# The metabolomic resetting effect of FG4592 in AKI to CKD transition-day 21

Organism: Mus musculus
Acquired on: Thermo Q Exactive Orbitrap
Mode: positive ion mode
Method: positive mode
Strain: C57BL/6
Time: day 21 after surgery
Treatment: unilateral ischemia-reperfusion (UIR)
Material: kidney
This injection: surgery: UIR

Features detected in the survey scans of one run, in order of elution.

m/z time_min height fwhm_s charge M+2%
200.2 12.49 6.9e5 8 - -
584.5 12.49 6.2e5 8 - -
223.1 12.49 5.3e5 195 - -
843.4 12.49 5.2e5 5 - -
324.2 12.49 4.4e5 5 - -
90.1 12.49 4.0e5 69 - -
116.1 12.52 3.5e6 49 1 -
339.2 12.52 1.1e6 23 - -
136.1 12.52 1.0e6 6 1 -
546.4 12.52 9.7e5 13 - -
146.1 12.52 6.1e5 9 1 -
401.3 12.52 4.6e5 5 - -
143.0 12.52 4.5e5 15 - -
200.0 12.52 4.4e5 177 - -
337.2 12.52 3.8e5 11 - -
335.2 12.52 3.4e5 9 - -
282.3 12.52 3.4e5 21 - -
100.1 12.52 3.1e5 29 - -
112.0 12.54 4.3e6 15 - -
313.2 12.54 4.1e6 6 1 -
295.2 12.54 4.0e6 5 - -
102.1 12.54 2.0e6 8 - -
524.4 12.54 1.3e6 17 - -
128.1 12.54 8.3e5 18 - -
388.3 12.54 7.5e5 8 - -
570.3 12.54 7.1e5 14 1 -
277.2 12.54 5.6e5 6 - -
185.1 12.54 4.7e5 6 - -
235.1 12.54 4.3e5 11 - -
211.1 12.54 2.6e5 9 - -
237.2 12.54 2.6e5 12 - -
299.2 12.54 2.5e5 6 - -
139.1 12.54 2.4e5 6 - -
256.3 12.57 4.1e6 8 - -
113.0 12.57 2.2e6 22 - -
166.1 12.57 2.1e6 12 1 -
114.1 12.57 1.3e6 15 - -
286.3 12.57 1.1e6 8 - -
135.1 12.57 1.1e6 5 - -
187.1 12.57 4.4e5 15 - -
86.1 12.57 4.3e5 68 - -
89.5 12.57 4.2e5 65 - -
191.1 12.57 4.0e5 83 - -
181.1 12.57 2.9e5 8 - -
186.1 12.57 2.9e5 18 - -
125.1 12.57 2.3e5 10 - -
583.6 12.59 2.3e6 5 1 -
137.0 12.59 2.2e6 12 - -
310.3 12.59 1.4e6 6 - -
159.0 12.59 1.3e6 52 - -
193.2 12.59 1.2e6 6 - -
123.1 12.59 8.9e5 39 - -
391.3 12.59 8.6e5 87 - -
526.3 12.59 8.1e5 6 - -
150.1 12.59 7.5e5 43 - -
582.6 12.59 6.1e5 14 - -
121.0 12.59 4.6e5 143 - -
135.1 12.59 4.5e5 9 - -
109.0 12.59 3.8e5 62 - -
134.1 12.59 2.8e5 5 - -
482.4 12.59 2.7e5 18 - -
156.0 12.59 2.5e5 15 - -
339.2 12.62 3.8e6 6 - -
171.1 12.62 1.9e6 6 1 -
144.1 12.62 1.3e6 102 1 -
211.2 12.62 1.1e6 7 1 -
175.1 12.62 7.9e5 7 - -
98.5 12.62 6.7e5 63 - -
317.3 12.62 4.4e5 9 - -
112.5 12.62 2.6e5 18 - -
502.3 12.62 2.3e5 11 - -
228.0 12.62 2.2e5 18 - -
250.2 12.64 4.1e6 10 1 -
102.1 12.64 2.2e6 11 - -
192.1 12.64 1.6e6 4 1 -
142.0 12.64 1.5e6 6 - -
354.3 12.64 1.3e6 10 1 23
269.1 12.64 1.2e6 4 1 -
104.1 12.64 1.1e6 36 - -
183.0 12.64 1.0e6 39 - -
242.3 12.64 6.8e5 4 - -
146.1 12.64 5.6e5 17 - -
338.3 12.64 5.4e5 20 1 -
112.5 12.64 4.3e5 9 - -
814.7 12.64 3.4e5 21 - -
187.1 12.64 3.3e5 14 - -
427.3 12.64 2.9e5 9 - -
236.2 12.64 2.7e5 17 - -
179.1 12.64 2.2e5 41 - -
601.3 12.64 2.2e5 53 - -
118.1 12.67 2.9e6 66 1 -
546.3 12.67 1.9e6 14 1 -
102.1 12.67 1.8e6 9 - -
223.1 12.67 1.1e6 6 - -
575.5 12.67 8.7e5 34 - -
196.0 12.67 8.0e5 263 - -
128.1 12.67 7.6e5 15 - -
126.1 12.67 5.5e5 26 - -
376.3 12.67 4.9e5 6 - -
138.1 12.67 4.1e5 24 - -
